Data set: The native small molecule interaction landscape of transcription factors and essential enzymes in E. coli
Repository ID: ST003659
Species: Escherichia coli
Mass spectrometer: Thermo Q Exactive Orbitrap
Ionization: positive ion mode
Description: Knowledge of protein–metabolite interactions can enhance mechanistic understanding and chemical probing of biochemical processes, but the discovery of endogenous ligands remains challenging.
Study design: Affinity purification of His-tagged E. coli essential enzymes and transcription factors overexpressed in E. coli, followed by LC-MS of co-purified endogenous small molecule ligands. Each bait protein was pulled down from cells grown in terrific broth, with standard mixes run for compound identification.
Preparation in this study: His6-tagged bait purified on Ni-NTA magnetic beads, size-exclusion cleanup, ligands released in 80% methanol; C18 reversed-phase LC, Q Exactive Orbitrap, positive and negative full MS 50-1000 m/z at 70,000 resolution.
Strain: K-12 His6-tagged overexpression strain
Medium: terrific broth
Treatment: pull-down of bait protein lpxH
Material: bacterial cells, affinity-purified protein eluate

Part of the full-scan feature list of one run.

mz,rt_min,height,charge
305.098,0.05,1.1e5,-
180.901,0.07,1.1e5,-
186.109,0.09,4.6e5,-
168.945,0.09,2.1e5,-
118.088,0.09,1.2e5,-
124.109,0.11,9.8e5,-
265.134,0.52,1.6e5,-
283.174,0.65,1.5e5,-
203.242,0.67,8.3e4,-
265.365,0.69,1.4e5,-
268.255,0.73,1.9e5,-
321.182,0.78,1.0e6,1
265.129,0.80,1.0e5,-
286.060,0.80,1.0e5,-
239.224,0.92,5.9e8,1
301.224,0.92,3.3e7,1
219.242,0.92,2.3e7,1
317.219,0.92,9.9e6,1
255.219,0.92,6.6e6,1
240.221,0.92,4.0e6,-
200.104,0.92,1.6e6,-
242.218,0.92,1.3e6,1
258.218,0.92,3.9e5,-
216.099,0.92,2.2e5,-
211.193,0.92,2.1e5,-
293.243,0.92,2.0e5,-
850.074,0.92,1.3e5,-
118.122,0.94,4.8e8,1
235.237,0.94,3.2e8,1
279.263,0.94,1.2e7,1
266.243,0.94,3.7e6,1
236.235,0.94,2.3e6,-
119.120,0.94,1.8e6,1
141.102,0.94,4.8e5,-
353.207,0.94,4.5e5,-
1336.339,0.94,3.8e5,-
299.235,0.94,3.7e5,-
319.258,0.94,2.7e5,-
178.143,0.94,2.4e5,-
1391.284,0.94,2.2e5,-
331.159,0.94,1.9e5,-
277.201,0.96,2.1e6,-
222.086,0.96,1.6e6,-
238.080,0.96,1.2e6,-
160.086,0.96,7.9e5,-
263.109,0.96,6.2e5,-
393.172,0.96,4.6e5,-
337.146,0.96,3.4e5,-
363.161,0.96,3.1e5,-
261.093,0.96,2.4e5,-
132.138,0.96,1.3e5,-
1391.371,0.96,1.3e5,-
140.104,0.98,1.8e7,1
142.948,0.98,3.9e6,-
282.044,0.98,1.7e6,-
319.135,0.98,1.3e6,-
257.099,0.98,1.3e6,-
279.080,0.98,6.4e5,-
297.212,0.98,5.6e5,-
118.156,0.98,5.4e5,-
384.011,0.98,5.2e5,-
277.125,0.98,4.1e5,-
321.151,0.98,3.3e5,-
231.083,0.98,2.2e5,-
407.187,0.98,1.8e5,-
164.930,1.00,9.9e6,-
186.911,1.00,6.9e6,-
226.904,1.00,6.7e6,-
180.096,1.00,4.8e6,1
237.244,1.00,2.4e6,1
292.875,1.00,1.5e6,-
245.099,1.00,1.5e6,-
204.922,1.00,1.1e6,-
304.026,1.00,8.5e5,-
344.019,1.00,8.1e5,-
205.103,1.00,6.9e5,-
200.125,1.00,6.6e5,-
270.893,1.00,5.6e5,-
267.080,1.00,5.2e5,-
322.037,1.00,5.1e5,-
375.161,1.00,4.9e5,-
291.140,1.00,4.7e5,-
341.117,1.00,4.5e5,-
438.832,1.00,4.4e5,-
189.073,1.00,4.4e5,-
301.062,1.00,3.6e5,-
449.983,1.00,3.5e5,-
294.872,1.00,3.4e5,-
333.151,1.00,2.8e5,-
449.198,1.00,2.7e5,-
233.099,1.00,2.6e5,-
469.147,1.00,2.6e5,-
285.092,1.00,2.5e5,-
363.099,1.00,2.4e5,-
181.130,1.00,2.2e5,-
416.876,1.00,1.8e5,-
292.180,1.00,1.3e5,-
286.060,1.02,5.4e6,1
266.896,1.02,3.8e6,-
246.068,1.02,2.4e6,1
332.868,1.02,2.2e6,-
352.032,1.02,1.8e6,-
398.839,1.02,1.1e6,-
311.067,1.02,8.2e5,-
482.822,1.02,8.0e5,-
247.114,1.02,7.9e5,-
460.840,1.02,7.8e5,-
217.104,1.02,7.5e5,-
376.858,1.02,6.8e5,-
203.088,1.02,6.7e5,-
519.997,1.02,6.5e5,-
438.858,1.02,6.0e5,-
171.062,1.02,5.8e5,-
301.125,1.02,5.5e5,-
522.840,1.02,4.0e5,-
457.023,1.02,3.8e5,-
672.767,1.02,3.8e5,-
420.019,1.02,3.8e5,-
544.822,1.02,3.7e5,-
354.048,1.02,3.5e5,-
215.088,1.02,3.5e5,-
690.804,1.02,3.0e5,-
500.858,1.02,2.9e5,-
647.942,1.02,2.8e5,-
351.060,1.02,2.8e5,-
610.768,1.02,2.7e5,-
584.839,1.02,2.7e5,-
354.876,1.02,2.6e5,-
460.012,1.02,2.5e5,-
233.944,1.02,2.4e5,-
628.804,1.02,2.4e5,-
544.797,1.02,2.3e5,-
525.983,1.02,2.1e5,-
668.822,1.02,2.0e5,-
329.096,1.02,1.9e5,-
397.143,1.02,1.8e5,-
225.070,1.02,1.8e5,-
858.768,1.02,1.5e5,-
151.034,1.02,1.4e5,-
650.760,1.02,1.3e5,-
734.768,1.02,1.3e5,-
880.749,1.02,1.1e5,-
392.024,1.04,1.9e6,1
173.078,1.04,9.9e5,-
541.978,1.04,9.8e5,-
414.032,1.04,8.0e5,-
339.908,1.04,7.7e5,-
326.053,1.04,7.4e5,-
193.952,1.04,4.0e5,-
250.948,1.04,3.9e5,-
643.997,1.04,3.7e5,-
259.114,1.04,3.7e5,-
335.167,1.04,3.0e5,-
833.942,1.04,2.9e5,-
511.844,1.04,2.7e5,-
118.087,1.04,2.6e5,-
193.044,1.04,2.5e5,-
157.083,1.04,2.4e5,-
493.166,1.04,2.3e5,-
129.052,1.04,2.0e5,-
811.961,1.04,1.8e5,-
481.261,1.04,1.8e5,-
727.979,1.04,1.7e5,-
774.785,1.04,1.6e5,-
616.851,1.04,1.6e5,-
510.887,1.04,1.3e5,-
138.089,1.04,9.9e4,-
436.014,1.06,2.3e6,1
432.017,1.06,1.5e6,-
370.043,1.06,1.4e6,-
476.007,1.06,8.2e5,-
457.996,1.06,7.1e5,-
442.900,1.06,6.7e5,-
261.130,1.06,5.6e5,-
581.997,1.06,5.3e5,-
665.979,1.06,4.6e5,-
303.140,1.06,4.5e5,-
305.156,1.06,4.3e5,-
625.960,1.06,4.2e5,-
332.915,1.06,4.1e5,-
393.208,1.06,3.8e5,-
299.916,1.06,3.5e5,-
771.942,1.06,3.0e5,-
349.182,1.06,3.0e5,-
307.114,1.06,2.8e5,-
195.060,1.06,2.6e5,-
347.167,1.06,2.4e5,-
437.234,1.06,2.3e5,-
310.886,1.06,2.2e5,-
917.924,1.06,1.8e5,-
462.876,1.06,1.8e5,-
939.906,1.06,1.7e5,-
239.086,1.06,1.6e5,-
379.901,1.06,1.6e5,-
551.837,1.06,1.6e5,-
560.015,1.06,1.4e5,-
942.748,1.06,1.4e5,-
606.020,1.06,1.4e5,-
232.087,1.06,1.2e5,-
265.362,1.06,1.2e5,-
